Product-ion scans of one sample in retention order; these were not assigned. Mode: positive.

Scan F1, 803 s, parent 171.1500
63.971:134 71.900:136 83.085:167 89.071:336 134.144:155 171.149:999

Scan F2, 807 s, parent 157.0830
71.093:26 83.948:32 102.091:30 108.070:27 157.083:999

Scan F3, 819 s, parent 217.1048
111.044:71 148.820:33 155.070:167 173.080:161 217.104:999

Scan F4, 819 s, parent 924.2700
73.047:716 91.058:271 149.044:210 268.977:277 281.050:212 285.009:764 299.061:525 341.016:282 355.068:999 359.026:774

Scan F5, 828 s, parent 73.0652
50.639:568 56.513:519 56.798:444 58.508:511 60.116:528 70.439:485 73.065:999

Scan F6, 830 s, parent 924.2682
73.047:672 91.058:275 149.045:229 268.977:293 281.050:218 285.009:779 299.060:520 341.016:283 355.068:999 359.026:774

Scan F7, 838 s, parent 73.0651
53.418:150 55.864:144 66.104:156 73.065:999

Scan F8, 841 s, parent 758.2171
73.047:433 91.058:137 149.045:435 167.055:322 221.084:160 239.094:169 281.051:309 299.060:999 344.976:108 359.028:413

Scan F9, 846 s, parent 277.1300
93.907:25 105.018:27 114.091:40 115.039:193 129.018:195 133.049:103 157.049:999 158.053:28 233.995:31 271.015:32

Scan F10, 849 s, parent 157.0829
56.965:112 69.070:33 74.938:219 92.948:54 97.991:21 115.964:999 133.974:79 157.083:336

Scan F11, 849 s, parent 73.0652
51.749:160 56.670:141 73.065:999

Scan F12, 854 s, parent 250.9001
59.050:360 137.964:165 149.023:999 163.027:291 186.922:190 204.932:155 208.955:186 214.916:572 226.927:168 232.928:376

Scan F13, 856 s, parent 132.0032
78.999:47 79.018:38 88.005:999 89.002:374 97.010:470 98.007:215 98.961:63 100.014:40 115.964:889 117.959:363

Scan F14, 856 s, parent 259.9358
84.960:74 131.001:116 147.033:174 154.932:69 172.943:214 173.048:279 191.059:999 208.955:123 209.070:147 219.053:742

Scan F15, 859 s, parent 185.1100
84.960:999 98.961:118 99.969:360 114.956:149 115.964:139 116.972:116 117.980:521 125.986:283 143.959:181 185.114:211

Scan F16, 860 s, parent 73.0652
55.055:150 56.050:157 57.242:76 58.022:98 59.824:78 62.690:72 68.664:89 73.065:999

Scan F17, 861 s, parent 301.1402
84.960:77 206.887:275 208.882:127 218.868:172 219.898:683 236.877:522 237.908:999 254.888:185 255.916:111 301.139:436

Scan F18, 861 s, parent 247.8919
84.960:31 114.091:121 118.077:31 137.964:27 161.096:129 179.000:72 206.916:216 219.091:37 224.927:999 225.886:35

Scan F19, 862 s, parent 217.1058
69.070:353 83.049:127 101.060:80 111.044:259 111.117:213 131.001:106 155.070:582 173.080:508 176.984:100 217.105:999

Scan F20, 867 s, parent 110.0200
56.965:50 72.938:172 77.999:82 79.018:73 87.004:999 88.004:92 88.023:32 90.948:80 96.009:105 97.010:46

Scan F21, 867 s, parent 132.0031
72.938:999 73.065:31 88.005:282 89.002:120 90.948:275 97.010:152 98.007:57 113.964:782 115.964:253 117.959:97

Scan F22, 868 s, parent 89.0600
61.029:50 72.045:999 72.081:203 89.060:96

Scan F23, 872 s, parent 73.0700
54.533:497 55.055:930 56.050:999

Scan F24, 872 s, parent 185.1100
84.960:999 98.962:102 99.969:370 114.956:134 115.964:139 117.980:564 125.986:327 143.063:137 143.959:204 161.969:108

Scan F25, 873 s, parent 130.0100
69.070:38 70.942:46 72.938:58 87.004:359 88.004:37 88.076:38 96.009:60 111.968:78 113.964:999 115.964:40

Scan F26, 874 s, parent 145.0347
67.935:46 78.997:49 84.960:76 85.946:104 100.112:120 103.956:163 104.009:297 121.966:75 122.019:999 126.972:220

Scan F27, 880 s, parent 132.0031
72.938:999 73.065:56 88.005:386 89.002:152 90.948:245 97.010:229 98.007:98 113.964:825 115.964:389 117.959:149

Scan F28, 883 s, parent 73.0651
54.483:66 55.055:122 56.050:91 62.092:79 68.075:72 73.065:999

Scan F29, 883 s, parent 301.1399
84.960:99 206.888:336 208.883:339 218.866:304 219.897:621 224.898:130 236.877:591 237.907:999 254.888:382 301.140:696

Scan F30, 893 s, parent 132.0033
72.938:999 73.065:73 88.004:210 89.002:65 90.948:259 97.010:120 98.007:43 113.964:795 115.964:169 117.959:68

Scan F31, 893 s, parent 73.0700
54.139:587 56.050:999 63.964:491

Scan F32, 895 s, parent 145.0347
78.997:47 81.070:36 84.960:75 85.946:70 100.112:118 103.956:89 104.009:305 121.966:67 122.019:999 126.972:105

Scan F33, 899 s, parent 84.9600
56.965:999 61.009:133 67.017:313 67.055:310 84.960:355

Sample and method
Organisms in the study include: Bacteria, Fungi
Acquired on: Q Exactive Plus
Preparation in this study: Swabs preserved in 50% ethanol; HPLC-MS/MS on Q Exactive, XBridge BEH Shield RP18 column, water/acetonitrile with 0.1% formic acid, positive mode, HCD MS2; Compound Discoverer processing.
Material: building material coupon swab
Setting: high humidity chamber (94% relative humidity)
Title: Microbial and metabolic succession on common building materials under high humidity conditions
